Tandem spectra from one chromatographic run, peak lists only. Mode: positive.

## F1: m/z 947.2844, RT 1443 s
606.4612: 63
648.1245: 70
667.5203: 49
762.7028: 55
864.6870: 1000
865.6630: 379
887.6130: 100
911.1776: 71
928.7488: 52
929.8557: 187

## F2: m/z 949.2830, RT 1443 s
661.2406: 88
765.4655: 53
837.7621: 111
838.7472: 70
853.8156: 68
863.7717: 1000
864.7415: 743
866.5989: 426
867.8826: 134
913.3876: 78

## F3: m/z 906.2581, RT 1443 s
149.0450: 412
221.0845: 676
225.0430: 321
239.0949: 230
281.0512: 437
299.0618: 351
341.0181: 683
355.0703: 1000
359.0285: 582
429.0888: 308

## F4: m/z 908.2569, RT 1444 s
149.0450: 725
221.0845: 930
225.0430: 555
281.0512: 515
299.0618: 471
341.0179: 708
355.0704: 1000
356.0707: 450
357.0677: 544
359.0289: 638

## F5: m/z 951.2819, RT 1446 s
810.7156: 75
833.7495: 121
839.6056: 154
865.8334: 421
866.7064: 1000
868.6259: 154
891.8313: 132
892.8562: 835
893.7806: 612
933.9775: 76

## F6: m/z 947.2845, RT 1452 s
184.0733: 1000
231.8895: 23
315.8819: 23
408.7669: 24
654.6068: 43
673.5524: 26
681.6406: 32
704.8264: 25
758.4547: 26
778.6138: 31

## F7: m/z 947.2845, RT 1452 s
709.4398: 144
837.6404: 660
838.6645: 124
863.9194: 200
864.7417: 1000
865.7194: 351
887.6002: 171
888.6266: 209
911.7139: 137
928.6495: 139

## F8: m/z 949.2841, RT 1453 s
813.8815: 39
837.6368: 1000
838.6803: 633
863.7125: 596
864.6872: 453
866.6172: 293
867.6238: 137
880.8424: 51
888.7297: 85
889.8231: 104

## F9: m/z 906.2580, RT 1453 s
149.0450: 441
221.0845: 642
225.0431: 358
281.0512: 394
299.0618: 344
341.0178: 695
355.0702: 1000
359.0289: 563
429.0889: 332
778.6083: 397

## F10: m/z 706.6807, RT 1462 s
184.1205: 29
453.2769: 52
454.2296: 53
455.2793: 21
579.3553: 213
580.3538: 1000
581.2950: 96
630.6140: 213
648.6133: 294
688.6475: 95

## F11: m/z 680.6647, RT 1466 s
162.0608: 997
292.7857: 935
400.1173: 1000
638.0103: 911

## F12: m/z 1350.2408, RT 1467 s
645.6874: 1000
704.0431: 388
823.5585: 629
1166.1116: 610
1231.2997: 593
1283.1123: 719
1291.9404: 363
1302.4371: 418
1306.9406: 413
1333.0647: 444

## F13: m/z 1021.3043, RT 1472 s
837.6502: 240
839.6971: 1000
840.5099: 203
842.8376: 302
859.9661: 263
920.0062: 433
931.3054: 203
936.9386: 586
945.6353: 372
964.1400: 515

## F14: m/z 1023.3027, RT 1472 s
671.7385: 488
801.7936: 437
840.7646: 1000
935.7451: 667
938.6742: 428
941.5768: 636
949.8052: 375
964.7971: 258
965.7563: 173
994.6302: 280

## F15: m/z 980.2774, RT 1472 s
149.0449: 783
221.0844: 938
225.0429: 555
239.0948: 313
281.0510: 948
299.0617: 784
341.0180: 866
355.0701: 1000
359.0285: 737
415.0367: 469

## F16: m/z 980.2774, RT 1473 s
267.0107: 79
281.0516: 691
298.9819: 146
324.9953: 69
341.0063: 322
355.0721: 476
358.9645: 67
415.0443: 105
429.0712: 1000
503.0876: 805

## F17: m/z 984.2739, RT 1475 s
281.0342: 684
283.0681: 672
357.0710: 459
429.1185: 492
430.1383: 647
431.1140: 972
432.1159: 533
504.1309: 482
505.2365: 1000
506.1328: 440

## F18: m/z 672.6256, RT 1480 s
654.7534: 1000

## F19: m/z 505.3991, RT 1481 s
95.0852: 1000
97.1012: 422
109.1011: 680
111.1172: 424
123.1163: 751
167.1945: 486
227.1003: 400
484.1231: 410

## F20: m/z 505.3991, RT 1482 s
417.2475: 107
420.0173: 80
421.2678: 100
447.2037: 217
469.5262: 234
477.4133: 105
486.6747: 106
487.5243: 1000
488.3969: 86
497.1433: 106

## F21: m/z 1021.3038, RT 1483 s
839.9479: 663
851.7734: 1000
878.7922: 407
936.2285: 494
939.5362: 575
961.9461: 632
962.7822: 370
963.7500: 436
1002.6899: 619
1003.6880: 393

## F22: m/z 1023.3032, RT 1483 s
371.2364: 144
937.5382: 133
938.7745: 1000
956.1030: 234
957.4640: 149
964.7804: 371
1004.9779: 413
1005.9782: 299
1006.9194: 198
1015.5528: 188

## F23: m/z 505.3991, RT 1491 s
102.8583: 839
140.1573: 709
141.8409: 687
154.9349: 713
163.2061: 730
387.4467: 905
505.3934: 1000

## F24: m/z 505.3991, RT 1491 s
387.2892: 61
417.4032: 58
437.1378: 74
445.3048: 129
447.3528: 93
469.5367: 164
477.5500: 82
487.4370: 1000
488.4772: 272
497.1995: 135

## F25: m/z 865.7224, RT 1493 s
146.9819: 158
184.0742: 78
241.8661: 37
277.1921: 40
362.2155: 42
613.7823: 42
656.7565: 55
682.6473: 1000
697.3975: 38
806.6397: 459

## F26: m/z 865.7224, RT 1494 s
583.5339: 22
682.7391: 44
724.6449: 20
783.4466: 27
805.7951: 73
806.7317: 1000
807.5562: 33
847.8757: 42

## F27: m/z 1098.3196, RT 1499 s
886.7776: 182
894.8514: 323
1022.9735: 332
1051.2723: 474
1051.9678: 391
1054.5571: 1000
1057.0211: 989
1075.6934: 584
1079.8595: 627

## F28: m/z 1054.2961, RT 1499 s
149.0449: 692
221.0845: 886
225.0429: 540
281.0511: 714
299.0618: 630
341.0179: 445
355.0702: 1000
356.0711: 489
359.0286: 461
415.0370: 287

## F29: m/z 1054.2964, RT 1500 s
149.0450: 641
221.0845: 933
225.0430: 444
239.0948: 317
281.0511: 756
299.0618: 605
341.0182: 553
355.0703: 1000
359.0285: 520
415.0367: 408

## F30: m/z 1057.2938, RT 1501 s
281.0720: 417
355.0398: 1000
356.0187: 779
357.0039: 564
358.0748: 274
429.0096: 293
430.1167: 361
431.1206: 319
504.1585: 294
505.1488: 319

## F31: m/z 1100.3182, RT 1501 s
820.6202: 1000
853.1871: 399
862.8422: 653
927.7016: 595
1015.8206: 659
1018.4595: 598
1041.2946: 925
1042.6222: 553
1074.8586: 980
1082.9675: 437

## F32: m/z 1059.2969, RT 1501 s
149.0449: 1000
221.0844: 957
222.0849: 483
225.0427: 492
281.0511: 622
283.0483: 543
299.0612: 515
355.0701: 641
356.0702: 618
357.0683: 840

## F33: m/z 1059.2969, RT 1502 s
280.9631: 360
282.9376: 349
354.9872: 659
356.0083: 722
357.0072: 1000
358.0100: 611
431.0174: 515
432.0317: 354
505.0767: 337
506.0822: 368

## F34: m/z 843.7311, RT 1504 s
184.0482: 1000
561.4584: 24
825.7928: 334

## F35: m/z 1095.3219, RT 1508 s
857.9532: 586
863.7565: 420
927.7427: 477
944.3499: 408
953.7005: 714
959.9006: 382
960.6853: 588
1010.8696: 1000
1035.0977: 436
1035.9441: 511

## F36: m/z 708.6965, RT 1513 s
537.4940: 40
632.6805: 790
648.7983: 32
650.5719: 1000
652.6422: 38
663.6718: 27
688.6006: 27
690.6408: 122
691.5428: 45
693.2838: 27

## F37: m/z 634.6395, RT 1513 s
252.2689: 113
253.2724: 121
264.2686: 757
265.2720: 1000
266.2743: 291
282.2793: 180
283.2827: 244
284.2849: 72
616.6347: 98
634.6439: 66

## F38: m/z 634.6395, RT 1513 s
264.2657: 346
265.2593: 447
266.2327: 193
282.2809: 35
283.2549: 46
369.3858: 37
604.6389: 153
615.8871: 194
616.6628: 1000
634.6446: 37

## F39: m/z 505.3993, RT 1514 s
97.1009: 1000
155.0661: 648
183.0015: 809
267.2971: 712
283.8851: 825
321.1927: 721
426.4479: 689
429.3071: 862
444.8888: 770
496.4354: 781

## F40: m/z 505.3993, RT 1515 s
420.2186: 85
423.1736: 102
445.4004: 130
447.3336: 266
463.3170: 113
469.5582: 161
486.8658: 96
487.5392: 1000
488.4259: 131
496.7335: 97

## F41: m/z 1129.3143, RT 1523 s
149.0448: 720
221.0844: 1000
225.0430: 572
239.0948: 379
281.0511: 679
299.0614: 543
341.0180: 607
355.0700: 804
356.0704: 324
359.0279: 461

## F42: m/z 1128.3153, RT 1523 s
149.0449: 681
221.0846: 1000
225.0430: 520
239.0951: 355
281.0511: 636
299.0617: 593
341.0179: 586
355.0703: 820
356.0703: 379
359.0284: 495

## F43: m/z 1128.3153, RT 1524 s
149.0449: 603
221.0845: 945
225.0428: 584
281.0510: 711
285.0094: 298
299.0616: 583
341.0176: 665
355.0701: 1000
359.0286: 580
415.0367: 312

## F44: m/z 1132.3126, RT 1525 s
149.0450: 1000
221.0846: 890
225.0430: 597
281.0515: 512
299.0615: 503
341.0172: 549
355.0703: 760
356.0714: 457
357.0680: 493
359.0280: 413

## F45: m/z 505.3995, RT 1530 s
99.0807: 722
109.1009: 1000
166.1051: 694
321.9140: 809
329.7710: 879
397.1149: 951
410.2865: 670

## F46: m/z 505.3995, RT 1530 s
253.1433: 120
395.1626: 132
447.1996: 403
459.4886: 120
462.7458: 193
469.5620: 194
486.7027: 114
487.5519: 1000
488.3120: 256
497.1870: 167

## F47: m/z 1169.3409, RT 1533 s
544.3920: 181
887.6868: 240
959.5352: 174
990.5856: 199
1102.0776: 186
1110.4297: 158
1113.9030: 423
1115.0376: 237
1133.8885: 161
1152.8837: 1000

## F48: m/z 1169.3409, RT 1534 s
835.7409: 237
913.8585: 264
1051.1882: 171
1084.9615: 235
1108.9783: 354
1113.9197: 1000
1124.4413: 198
1133.3372: 321
1150.9900: 313
1151.9694: 418

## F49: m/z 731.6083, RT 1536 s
183.9509: 177
449.3161: 355
503.4939: 165
649.4096: 281
663.5177: 184
671.6218: 202
673.5402: 398
712.4380: 191
713.7003: 1000
714.6803: 187

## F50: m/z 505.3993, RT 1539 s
98.8614: 782
109.0085: 796
192.1875: 1000
246.1115: 830
285.0469: 944
434.6699: 832

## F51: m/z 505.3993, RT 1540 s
253.0348: 153
281.2078: 211
283.2206: 115
437.0425: 134
445.2927: 161
447.3479: 297
463.3752: 138
469.5446: 128
487.5510: 1000
488.4921: 199

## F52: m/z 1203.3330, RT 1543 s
280.9943: 404
341.0847: 329
355.0255: 682
356.0673: 228
429.0746: 1000
430.1004: 462
431.0665: 332
503.0370: 284
504.0654: 302
505.0952: 298

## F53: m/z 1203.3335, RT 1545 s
281.0646: 315
324.9769: 162
341.0048: 372
342.0256: 155
355.0838: 689
356.0353: 289
429.0892: 1000
430.1050: 387
503.1696: 426
504.2444: 334

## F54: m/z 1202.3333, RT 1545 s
266.9292: 109
280.9917: 395
298.9452: 90
324.8984: 140
340.9408: 420
354.9883: 676
358.9387: 80
429.0367: 1000
503.0258: 536
1185.2362: 92

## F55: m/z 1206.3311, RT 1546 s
280.9644: 461
282.0430: 406
355.1019: 583
357.0121: 682
429.0096: 818
430.1141: 778
431.0697: 1000
504.1241: 419
505.0443: 645
1189.0858: 373

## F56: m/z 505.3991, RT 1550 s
133.0128: 590
153.9375: 651
160.0876: 902
214.2346: 716
293.1309: 642
343.1322: 1000
354.1440: 583
374.9072: 680
422.9985: 692
424.3159: 575

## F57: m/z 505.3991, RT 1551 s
253.0907: 107
415.7900: 96
417.2491: 101
446.2604: 93
447.2531: 269
463.0141: 86
469.5758: 103
487.4924: 1000
488.5067: 198
496.7936: 107

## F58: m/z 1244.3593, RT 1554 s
896.8271: 306
897.8419: 207
910.6498: 139
1112.9949: 211
1187.3943: 459
1202.7412: 235
1208.3920: 277
1209.9388: 221
1227.0310: 1000
1228.0367: 383

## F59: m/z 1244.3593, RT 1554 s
902.5323: 111
1050.3972: 129
1111.9659: 157
1159.3435: 146
1185.9562: 183
1186.8091: 194
1200.3486: 153
1215.1014: 208
1226.0513: 1000
1227.0521: 744

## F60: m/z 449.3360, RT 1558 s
138.0601: 374
149.0234: 842
150.0265: 1000
152.8635: 301
153.1294: 331
246.2552: 342
252.1660: 348
343.8598: 325

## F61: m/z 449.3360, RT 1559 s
141.0937: 880
142.0584: 798
143.1806: 362
289.0486: 318
290.1577: 1000
291.1904: 812
308.2258: 315
309.2633: 302
391.0432: 196
431.4442: 822

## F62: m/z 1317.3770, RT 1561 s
1176.1976: 523
1186.0649: 853
1201.7057: 516
1205.8522: 1000
1231.6627: 718
1253.2052: 493
1257.4552: 427
1271.2841: 447
1278.8821: 516
1299.0413: 670

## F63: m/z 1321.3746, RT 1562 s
782.6708: 329
868.7305: 813
870.4733: 1000

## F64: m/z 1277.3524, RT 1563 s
281.1592: 379
341.1332: 312
355.0970: 915
356.1909: 557
357.1005: 448
429.0967: 1000
430.0746: 577
431.0411: 561
503.1175: 416
504.1948: 305

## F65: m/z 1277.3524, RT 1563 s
266.9353: 162
281.0698: 414
324.9020: 284
340.9574: 488
355.0393: 969
356.0463: 530
429.0381: 1000
430.1029: 413
503.0657: 461
504.1187: 254

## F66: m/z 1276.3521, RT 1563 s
266.9843: 93
280.9648: 334
324.9173: 124
326.9704: 74
340.9481: 335
355.0065: 1000
415.0073: 91
428.9924: 850
503.0229: 512
1259.1764: 95

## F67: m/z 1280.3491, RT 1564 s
342.1884: 385
343.1071: 355
355.1090: 1000
356.1061: 532
357.0950: 711
429.1006: 911
430.1519: 471
431.1917: 688
504.2052: 466
505.2030: 400

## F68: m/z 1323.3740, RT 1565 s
988.8528: 366
1059.7083: 602
1078.5945: 578
1119.8708: 397
1162.6121: 376
1167.0175: 791
1237.9865: 1000
1292.9801: 673
1297.6556: 656
1304.9695: 797

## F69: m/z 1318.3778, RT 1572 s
630.3688: 175
1187.8958: 442
1234.2372: 412
1237.1012: 300
1260.0027: 1000
1274.7174: 320
1277.1473: 489
1283.5054: 159
1284.1357: 294
1302.0667: 349

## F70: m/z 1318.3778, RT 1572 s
984.9817: 683
1064.7787: 509
1150.7832: 627
1233.6561: 1000
1238.0543: 460
1258.2325: 530
1264.7200: 632
1299.9800: 753
1301.1833: 557
1309.5228: 511

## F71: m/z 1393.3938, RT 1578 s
871.5192: 168
999.6287: 439
1044.6746: 116
1156.8501: 283
1252.5775: 198
1352.9746: 191
1356.0964: 193
1357.8030: 222
1361.1967: 292
1376.0088: 1000

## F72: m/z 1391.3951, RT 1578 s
1191.1892: 136
1242.0676: 76
1278.9952: 336
1287.8429: 215
1307.1107: 131
1326.3866: 188
1331.0018: 281
1343.3228: 409
1373.2302: 286
1374.4960: 1000

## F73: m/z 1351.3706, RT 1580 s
281.1085: 214
324.9817: 281
341.0460: 324
342.0964: 165
355.1242: 1000
356.1005: 174
429.0851: 903
430.2893: 312
431.1520: 271
503.1535: 374

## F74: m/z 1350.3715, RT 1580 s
281.0211: 195
324.9673: 256
341.0172: 459
355.0531: 894
358.9975: 77
369.1857: 88
415.0864: 134
429.0767: 1000
502.5502: 66
503.2230: 376

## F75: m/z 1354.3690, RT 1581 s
282.1333: 279
341.0344: 485
355.0225: 830
356.0554: 813
357.0267: 674
429.1069: 1000
430.1700: 939
431.0823: 825
503.2307: 324
504.1457: 436

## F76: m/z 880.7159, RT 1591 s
197.0830: 52
311.2437: 53
533.4744: 56
535.4589: 1000
559.5637: 67
609.5515: 53
635.5142: 47
798.6926: 104
845.9191: 47
863.6858: 474

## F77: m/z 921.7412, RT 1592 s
547.5580: 343
548.5516: 425
574.5786: 74
600.5507: 77
622.6512: 71
649.6096: 232
650.6208: 373
886.8755: 91
903.8356: 144
904.8364: 1000

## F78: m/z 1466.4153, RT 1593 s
889.6400: 311
1375.9733: 869
1408.5532: 908
1410.1705: 1000

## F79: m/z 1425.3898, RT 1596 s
341.0578: 349
342.1017: 163
355.1809: 946
356.1532: 173
357.0526: 262
429.1833: 1000
430.1824: 382
431.1588: 374
503.1561: 335
504.2488: 171

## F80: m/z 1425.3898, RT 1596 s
324.9933: 200
327.2098: 107
341.0216: 743
342.1218: 117
355.0573: 730
356.0921: 178
429.0873: 1000
430.0348: 355
503.1073: 866
504.1504: 285

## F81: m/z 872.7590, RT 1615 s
548.5303: 145
549.5656: 404
550.5654: 774
551.5313: 627
599.5689: 106
600.5737: 108
601.5763: 140
837.8217: 92
854.8497: 90
855.8034: 1000

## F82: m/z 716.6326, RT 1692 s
369.2918: 1000
698.5522: 41
699.5480: 204
716.6426: 70

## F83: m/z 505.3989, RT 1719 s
347.3752: 370
351.2181: 614
415.2667: 248
433.3905: 383
444.8903: 579
447.3865: 597
469.5610: 331
487.5317: 910
488.4552: 498
497.0352: 1000

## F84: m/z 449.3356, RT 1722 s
141.0730: 977
142.0366: 567
289.1699: 209
290.0907: 901
291.1047: 1000
307.2786: 108
308.2093: 259
309.2640: 596
393.2588: 115
431.2749: 287

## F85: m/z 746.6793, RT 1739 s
94.9440: 123
119.8718: 147
184.0733: 1000
193.8989: 133
457.7077: 129
494.7213: 155
522.3264: 118
628.4138: 152
643.5003: 161

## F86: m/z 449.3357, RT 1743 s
141.0542: 866
142.1442: 624
143.1493: 192
290.1566: 952
291.1210: 1000
308.2807: 402
309.2222: 592
391.1419: 298
431.4430: 457
432.3548: 193

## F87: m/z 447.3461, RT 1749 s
86.1236: 98
141.0994: 904
142.1599: 560
149.0840: 97
287.7098: 55
289.2139: 788
290.2392: 1000
307.2073: 188
308.2194: 358
430.4097: 72

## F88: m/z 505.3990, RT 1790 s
387.3286: 326
421.4205: 373
423.2561: 353
437.0366: 300
445.2380: 441
447.1774: 1000
449.7036: 301
463.0456: 289
470.2119: 359
487.4640: 588

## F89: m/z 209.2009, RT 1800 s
69.0319: 72
139.0462: 876
148.9898: 1000
153.0603: 79
166.1640: 89
167.0912: 420
182.1524: 576
190.1451: 69
191.0458: 816
192.0287: 70

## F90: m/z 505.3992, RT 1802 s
161.2113: 164
387.0302: 178
421.1515: 166
423.2380: 558
437.1712: 509
447.1049: 1000
463.1188: 435
487.4804: 597
488.5239: 453
497.1876: 272

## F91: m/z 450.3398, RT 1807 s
142.1580: 144
301.2151: 137
368.1434: 98
369.2104: 395
383.2161: 1000
390.2718: 103
391.4122: 119
392.2940: 161
394.1769: 115
432.3611: 171

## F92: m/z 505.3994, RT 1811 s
355.1498: 326
423.2074: 315
437.2796: 468
445.2455: 958
447.1512: 1000
448.2985: 419
457.1263: 241
463.3256: 628
487.5395: 519
497.3339: 554

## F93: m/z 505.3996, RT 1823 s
368.9902: 553
419.9489: 413
423.1664: 994
437.2897: 469
445.2656: 1000
447.2471: 614
460.2872: 362
463.1324: 496
487.4141: 866
488.4663: 608

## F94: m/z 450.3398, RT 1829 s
301.1443: 310
365.1170: 103
369.1400: 471
382.1195: 148
383.1709: 1000
390.1972: 103
391.1720: 195
415.1426: 93
432.4018: 278
433.2483: 104

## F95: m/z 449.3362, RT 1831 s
98.9843: 297
141.1642: 577
142.1253: 536
143.1820: 291
290.2057: 1000
291.2215: 942
309.3149: 286
380.9488: 539
391.1898: 250
431.3488: 259

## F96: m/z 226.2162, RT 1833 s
86.1146: 1000
100.0464: 240
140.1087: 333
141.0926: 327
154.0471: 248
155.1852: 173
166.0474: 461
167.1042: 508
208.1500: 331
209.1752: 135

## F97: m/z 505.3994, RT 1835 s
369.1115: 385
420.1801: 208
421.4552: 186
423.2542: 397
437.1093: 254
445.3521: 312
447.0616: 567
463.2193: 323
497.0728: 726
505.4005: 1000

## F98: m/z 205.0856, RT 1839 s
132.9844: 218
145.9828: 493
146.9127: 368
159.9982: 1000
162.1281: 315
169.0664: 236
185.1575: 221
205.0879: 457

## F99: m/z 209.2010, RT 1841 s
133.1487: 28
139.1502: 787
139.9017: 28
149.0070: 1000
152.1661: 56
153.1754: 63
167.0473: 451
182.1982: 571
191.1039: 908
192.2337: 51

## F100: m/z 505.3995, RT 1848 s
421.1930: 413
423.1078: 742
437.1855: 880
438.0708: 393
445.3027: 406
447.1506: 581
469.4120: 596
487.5468: 1000
488.4843: 602
496.8045: 690

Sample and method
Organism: Homo sapiens
Instrument: LTQ Orbitrap Velos
Method: positive ion mode lipidomics, LC-MS/MS
Treatment: Zika virus infection
Strain: Huh7 cell line
Material: cultured cells (lipid extract)
Time: 24 h post infection
Study: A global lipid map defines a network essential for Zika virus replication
